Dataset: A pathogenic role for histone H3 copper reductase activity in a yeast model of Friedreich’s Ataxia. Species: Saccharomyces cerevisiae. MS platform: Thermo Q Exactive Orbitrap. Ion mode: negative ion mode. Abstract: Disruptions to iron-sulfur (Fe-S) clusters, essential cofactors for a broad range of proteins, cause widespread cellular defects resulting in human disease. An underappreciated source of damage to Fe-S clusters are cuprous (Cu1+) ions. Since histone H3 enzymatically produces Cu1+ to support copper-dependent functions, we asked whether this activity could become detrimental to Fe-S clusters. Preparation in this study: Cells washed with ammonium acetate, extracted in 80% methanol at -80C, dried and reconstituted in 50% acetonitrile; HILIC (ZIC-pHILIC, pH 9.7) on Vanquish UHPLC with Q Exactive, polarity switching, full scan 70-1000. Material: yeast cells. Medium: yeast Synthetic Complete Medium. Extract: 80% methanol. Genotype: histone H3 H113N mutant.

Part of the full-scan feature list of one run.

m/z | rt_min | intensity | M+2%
255.0542 | 7.17 | 8.2e6 | 4
161.0445 | 7.17 | 7.6e6 | -
211.0830 | 7.17 | 5.3e6 | 4
154.0824 | 7.22 | 8.6e6 | -
154.1120 | 7.22 | 3.8e6 | -
316.1148 | 7.22 | 3.6e6 | -
366.0487 | 7.22 | 3.5e6 | -
154.0610 | 7.26 | 1.0e9 | -
309.1316 | 7.26 | 5.8e7 | 1
88.0391 | 7.26 | 1.5e7 | -
155.0582 | 7.26 | 9.7e6 | -
411.1648 | 7.26 | 6.7e6 | -
318.0956 | 7.26 | 2.9e6 | -
521.1184 | 7.26 | 2.3e6 | -
171.0054 | 7.26 | 1.8e6 | -
207.0504 | 7.26 | 1.7e6 | -
89.0232 | 7.31 | 4.2e7 | 1
154.0390 | 7.31 | 8.5e6 | -
154.0107 | 7.31 | 6.4e6 | -
154.0677 | 7.31 | 5.8e6 | -
154.0800 | 7.31 | 4.8e6 | -
110.0711 | 7.31 | 3.6e6 | -
137.0345 | 7.31 | 3.0e6 | -
154.0527 | 7.31 | 2.8e6 | -
334.1255 | 7.36 | 1.3e8 | 2
154.0412 | 7.36 | 5.6e6 | -
88.0391 | 7.40 | 1.3e8 | -
179.0552 | 7.40 | 1.3e8 | 1
359.1193 | 7.40 | 3.7e7 | 3
113.0232 | 7.40 | 3.5e7 | 1
268.1037 | 7.40 | 3.1e7 | 1
119.0338 | 7.40 | 2.7e7 | -
101.0231 | 7.40 | 2.7e7 | -
231.0982 | 7.40 | 2.0e7 | -
71.0125 | 7.40 | 1.5e7 | -
143.0339 | 7.40 | 1.4e7 | -
165.0394 | 7.40 | 1.2e7 | -
222.0613 | 7.40 | 9.2e6 | -
367.1049 | 7.40 | 8.7e6 | -
225.0610 | 7.40 | 7.3e6 | -
131.0338 | 7.40 | 6.2e6 | -
281.1076 | 7.40 | 5.5e6 | 6
149.0444 | 7.40 | 4.5e6 | -
89.0424 | 7.40 | 3.8e6 | -
87.0075 | 7.40 | 3.1e6 | -
308.0986 | 7.40 | 2.9e6 | -
85.0282 | 7.40 | 2.4e6 | -
366.1086 | 7.40 | 2.2e6 | -
116.0341 | 7.40 | 1.7e6 | -
263.0706 | 7.45 | 3.0e6 | -
367.1718 | 7.45 | 2.4e6 | -
202.0826 | 7.45 | 2.3e6 | -
209.0659 | 7.45 | 2.2e6 | -
95.0126 | 7.45 | 1.8e6 | -
307.1146 | 7.50 | 5.2e6 | -
215.1142 | 7.50 | 5.0e6 | -
187.1079 | 7.50 | 4.5e6 | -
145.0771 | 7.50 | 3.4e6 | -
325.1251 | 7.55 | 2.9e8 | 2
127.0501 | 7.55 | 3.2e7 | -
145.0798 | 7.55 | 1.3e7 | -
300.1311 | 7.55 | 7.9e6 | -
145.0153 | 7.55 | 6.5e6 | -
145.0391 | 7.55 | 4.4e6 | -
145.0606 | 7.59 | 1.5e9 | 1
146.0579 | 7.59 | 9.4e6 | -
311.1095 | 7.64 | 1.7e7 | 13
145.0416 | 7.64 | 1.2e7 | -
145.1065 | 7.64 | 9.5e6 | -
145.0132 | 7.64 | 4.7e6 | -
145.0494 | 7.64 | 2.6e6 | -
291.1309 | 7.68 | 4.2e7 | 1
127.0501 | 7.68 | 3.7e7 | 1
161.0445 | 7.68 | 3.1e7 | 1
113.0344 | 7.68 | 1.3e7 | -
145.0683 | 7.68 | 3.5e6 | -
125.0345 | 7.68 | 3.3e6 | 11
145.0701 | 7.68 | 2.2e6 | -
145.0809 | 7.73 | 1.2e7 | -
145.0667 | 7.73 | 9.4e6 | -
145.0434 | 7.73 | 7.9e6 | -
145.1074 | 7.73 | 7.0e6 | -
277.1152 | 7.73 | 6.5e6 | -
145.0655 | 7.73 | 6.4e6 | -
492.1246 | 7.73 | 2.3e6 | -
334.0712 | 7.73 | 1.9e6 | -
346.0555 | 7.78 | 4.0e7 | 2
195.0502 | 7.78 | 2.8e7 | -
808.1712 | 7.78 | 9.9e6 | 9
173.0922 | 7.78 | 9.7e6 | -
145.0739 | 7.78 | 1.9e6 | -
165.0184 | 7.78 | 1.7e6 | -
95.0238 | 7.78 | 1.6e6 | -
131.0450 | 7.82 | 1.5e8 | 1
113.0344 | 7.82 | 1.7e7 | -
114.0184 | 7.82 | 5.8e6 | -
596.1179 | 7.82 | 2.3e6 | -
662.1018 | 7.87 | 2.8e7 | 5
540.0535 | 7.87 | 3.7e6 | -
121.0395 | 7.87 | 3.1e6 | -
